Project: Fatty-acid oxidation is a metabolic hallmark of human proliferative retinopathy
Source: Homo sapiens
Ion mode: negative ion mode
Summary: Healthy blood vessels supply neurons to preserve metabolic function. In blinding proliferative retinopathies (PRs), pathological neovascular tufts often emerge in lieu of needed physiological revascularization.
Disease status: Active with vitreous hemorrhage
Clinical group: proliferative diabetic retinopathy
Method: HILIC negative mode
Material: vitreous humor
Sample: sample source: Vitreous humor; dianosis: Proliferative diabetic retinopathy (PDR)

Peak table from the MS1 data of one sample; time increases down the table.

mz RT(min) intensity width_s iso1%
136.991 12.50 3.5e5 12 -
172.951 12.51 3.4e5 6 -
76.970 12.51 1.3e6 1 -
89.024 12.51 8.8e5 2 -
161.046 12.51 1.6e5 3 -
142.017 12.55 3.2e5 2 -
76.970 12.56 1.6e6 2 -
172.951 12.56 4.2e5 9 -
212.064 12.56 1.6e5 1 -
89.024 12.56 1.0e6 3 -
335.902 12.57 1.5e5 87 -
212.066 12.57 1.5e5 18 -
212.067 12.57 1.3e5 5 -
120.022 12.58 1.6e6 3 -
76.970 12.59 1.3e6 2 -
120.523 12.60 4.4e5 2 -
89.024 12.61 9.2e5 2 -
76.970 12.62 1.4e6 2 -
172.951 12.63 3.6e5 9 -
509.812 12.63 1.5e5 109 -
142.518 12.64 8.8e5 2 -
136.991 12.65 3.5e5 18 -
196.053 12.70 1.5e6 8 16
89.024 12.70 1.0e6 4 -
142.518 12.71 1.6e6 7 -
330.034 12.71 7.3e5 7 14
121.025 12.72 1.4e5 3 -
120.523 12.75 1.6e6 4 -
76.970 12.76 1.3e6 2 -
172.951 12.76 3.3e5 10 -
172.951 12.76 3.3e5 5 -
212.067 12.76 1.3e5 1 -
76.970 12.77 1.4e6 5 -
89.024 12.79 1.1e6 2 -
142.518 12.79 4.8e5 3 -
76.970 12.82 1.4e6 3 -
212.065 12.83 1.4e5 12 -
76.970 12.84 1.5e6 2 -
172.950 12.85 3.4e5 8 -
89.024 12.86 1.1e6 4 -
372.866 12.86 5.6e5 166 -
89.024 12.86 9.3e5 2 -
89.024 12.89 9.7e5 1 -
212.065 12.89 1.4e5 10 -
136.991 12.91 3.6e5 20 -
89.024 12.92 1.0e6 2 -
95.980 12.92 4.6e5 17 -
172.951 12.93 3.7e5 11 -
212.065 12.96 1.4e5 6 -
314.929 12.96 1.3e5 116 -
89.024 12.96 1.0e6 3 -
172.951 12.96 4.1e5 7 -
173.961 13.01 1.4e5 12 -
120.022 13.02 6.7e5 6 -
89.024 13.02 1.0e6 2 -
212.065 13.05 1.5e5 22 -
76.970 13.05 1.5e6 6 -
116.929 13.05 3.3e5 71 -
172.951 13.05 3.2e5 5 -
120.022 13.09 4.7e5 2 -
141.017 13.11 1.7e6 2 -
172.950 13.11 3.3e5 12 -
89.024 13.11 1.0e6 4 -
120.022 13.14 4.1e5 2 -
141.017 13.15 1.7e6 1 -
89.024 13.16 8.2e5 2 -
141.017 13.16 1.7e6 1 -
76.970 13.17 1.5e6 5 -
172.948 13.18 1.3e5 2 -
76.970 13.18 1.4e6 2 -
89.024 13.18 1.0e6 2 5
120.022 13.18 3.8e5 3 -
172.952 13.20 3.6e5 1 -
212.067 13.20 1.4e5 12 -
141.017 13.23 1.7e6 4 -
89.024 13.23 1.1e6 1 -
136.991 13.25 3.2e5 3 -
76.970 13.27 1.5e6 4 -
172.950 13.27 3.3e5 9 -
164.012 13.27 1.9e5 20 -
89.024 13.28 1.1e6 4 -
117.019 13.28 1.7e5 21 -
76.970 13.28 1.1e6 2 -
89.025 13.31 7.9e5 2 -
141.017 13.33 1.6e6 3 -
76.970 13.33 1.5e6 2 -
89.024 13.33 9.7e5 1 -
76.970 13.36 1.3e6 2 -
89.024 13.40 9.3e5 2 -
172.950 13.40 3.4e5 5 -
141.017 13.41 1.6e6 3 -
120.022 13.41 3.2e5 3 -
136.991 13.43 3.7e5 9 -
89.024 13.43 1.0e6 3 5
172.951 13.44 3.4e5 7 -
391.909 13.44 2.0e5 110 -
120.022 13.46 2.7e5 1 -
141.017 13.46 1.7e6 4 -
76.970 13.46 1.3e6 3 -
141.017 13.49 1.7e6 3 -
